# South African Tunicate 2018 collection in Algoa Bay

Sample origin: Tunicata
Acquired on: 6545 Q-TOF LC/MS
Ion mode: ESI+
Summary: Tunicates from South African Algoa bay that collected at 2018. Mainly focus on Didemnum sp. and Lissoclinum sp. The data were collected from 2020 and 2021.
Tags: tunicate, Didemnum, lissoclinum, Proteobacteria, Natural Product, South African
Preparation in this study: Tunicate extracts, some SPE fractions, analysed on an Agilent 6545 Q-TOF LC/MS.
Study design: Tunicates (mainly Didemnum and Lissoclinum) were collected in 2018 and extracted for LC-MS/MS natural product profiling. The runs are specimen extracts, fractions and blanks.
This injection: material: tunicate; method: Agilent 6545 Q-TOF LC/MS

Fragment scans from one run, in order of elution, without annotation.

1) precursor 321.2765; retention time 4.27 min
209.151	100
321.276	91
184.889	10
139.072	2
252.876	1

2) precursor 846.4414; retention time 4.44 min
119.086	100
135.080	28
415.212	23
281.138	6
107.086	5
129.055	3
147.065	3
133.065	2
91.054	1
111.044	1
83.049	1
295.118	1

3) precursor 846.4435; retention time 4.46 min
119.086	100
135.080	25
415.212	21
281.138	6
107.085	4
129.054	4
147.065	3
91.904	2
477.475	1
83.049	1
248.904	1
305.371	1
730.887	1
81.034	1

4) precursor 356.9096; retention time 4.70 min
90.977	100
220.935	76
288.922	32
158.964	4
91.903	3
91.045	2
121.100	2

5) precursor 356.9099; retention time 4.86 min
90.977	100
220.935	78
288.922	38
158.964	5
132.990	2
203.216	2

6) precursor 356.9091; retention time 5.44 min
90.977	100
220.935	71
288.922	33
158.964	3
250.269	2
91.902	2
192.880	2
120.834	1

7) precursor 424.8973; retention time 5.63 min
90.977	100
220.935	79
288.922	45
158.965	3
288.891	3
184.073	3
263.310	3
330.676	3
199.153	2
346.974	2
356.910	2

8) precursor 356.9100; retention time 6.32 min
90.977	100
220.935	70
288.922	27
158.964	5
298.884	2
173.858	2
317.867	2

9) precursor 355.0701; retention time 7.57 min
91.057	100
285.009	95
355.070	87
268.977	20
303.020	14
82.945	10
308.901	9
90.976	7
114.073	5
91.903	4
266.999	4
268.299	4
93.037	4
266.232	4

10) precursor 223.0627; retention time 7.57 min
223.064	100
164.082	71
90.263	17
155.286	17
148.489	16
103.205	16

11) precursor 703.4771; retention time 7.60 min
703.475	100
335.219	31
391.247	11
378.098	2
131.843	2
103.126	2
146.926	2

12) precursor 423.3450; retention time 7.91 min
423.345	100
382.301	60
381.298	10
299.032	2
99.030	2

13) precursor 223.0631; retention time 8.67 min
164.081	100
223.064	95
136.087	18

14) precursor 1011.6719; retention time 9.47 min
1011.675	100
699.450	30
349.198	20
335.219	15
685.472	10
287.117	7
93.070	7
787.212	7
736.390	6
204.766	6
104.992	5

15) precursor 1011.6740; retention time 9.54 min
1011.673	100
699.448	36
335.219	18
685.465	18
349.200	17
517.526	7
428.158	6

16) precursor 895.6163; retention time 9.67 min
441.297	100
477.310	46
337.154	14
196.997	5
317.726	3
883.311	2
246.098	2
466.507	2
299.012	2
110.994	2
210.138	2
88.068	2

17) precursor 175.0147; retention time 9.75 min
175.015	100
95.049	32
158.072	7
105.045	7

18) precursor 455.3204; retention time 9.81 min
175.015	100
176.019	26
85.101	3
193.025	2
95.049	2
77.039	1
86.105	1

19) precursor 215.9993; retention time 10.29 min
87.977	100
173.989	59
174.102	4
116.024	2

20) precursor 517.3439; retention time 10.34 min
251.047	100
377.188	32
85.101	11

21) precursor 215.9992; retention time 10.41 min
87.977	100
173.988	63
175.098	3
152.128	3
84.989	3
183.956	2

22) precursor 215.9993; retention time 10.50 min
87.977	100
173.989	63
174.102	3
177.057	2
213.777	2

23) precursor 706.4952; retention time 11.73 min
495.266	100
439.203	51
607.391	44
551.328	44
663.454	31
383.141	25
327.077	8
614.704	2
236.175	2
339.288	2

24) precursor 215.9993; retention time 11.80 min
87.977	100
173.989	64
110.095	2

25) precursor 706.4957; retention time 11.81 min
495.265	100
607.391	69
551.328	60
439.203	54
663.454	43
383.141	25
327.078	7
602.429	3
267.182	2
138.077	2

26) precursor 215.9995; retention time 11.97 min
87.977	100
173.989	64
215.999	2
195.015	2
75.084	2

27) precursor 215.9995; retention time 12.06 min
87.977	100
173.989	75
175.099	3

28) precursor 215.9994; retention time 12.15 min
87.977	100
173.989	66
134.072	2

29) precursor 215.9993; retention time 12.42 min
87.977	100
173.989	68
121.833	2
110.128	2

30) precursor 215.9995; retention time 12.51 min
87.977	100
173.989	65
134.071	2
116.134	2
87.911	2
147.090	2

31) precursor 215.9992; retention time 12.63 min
87.977	100
173.988	65
170.920	2

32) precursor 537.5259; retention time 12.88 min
282.279	100
281.295	26
299.305	22
254.249	2
284.296	2
286.944	1
492.956	1

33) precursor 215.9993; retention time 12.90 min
87.977	100
173.989	63
134.071	2
153.146	2

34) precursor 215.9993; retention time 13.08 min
87.977	100
173.989	65
77.883	2

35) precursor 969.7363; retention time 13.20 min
969.734	100
335.219	33
671.487	32
657.504	12
911.652	6
489.515	6
822.821	6
604.494	6
413.251	5

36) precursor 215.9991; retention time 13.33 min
87.977	100
173.988	64
132.958	2

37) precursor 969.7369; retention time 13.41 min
969.735	100
671.484	30
657.510	14
335.217	10
81.070	4
321.240	4
346.687	4
80.023	4

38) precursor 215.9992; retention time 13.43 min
87.977	100
173.988	61
195.960	2

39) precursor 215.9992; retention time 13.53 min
87.977	100
173.989	72
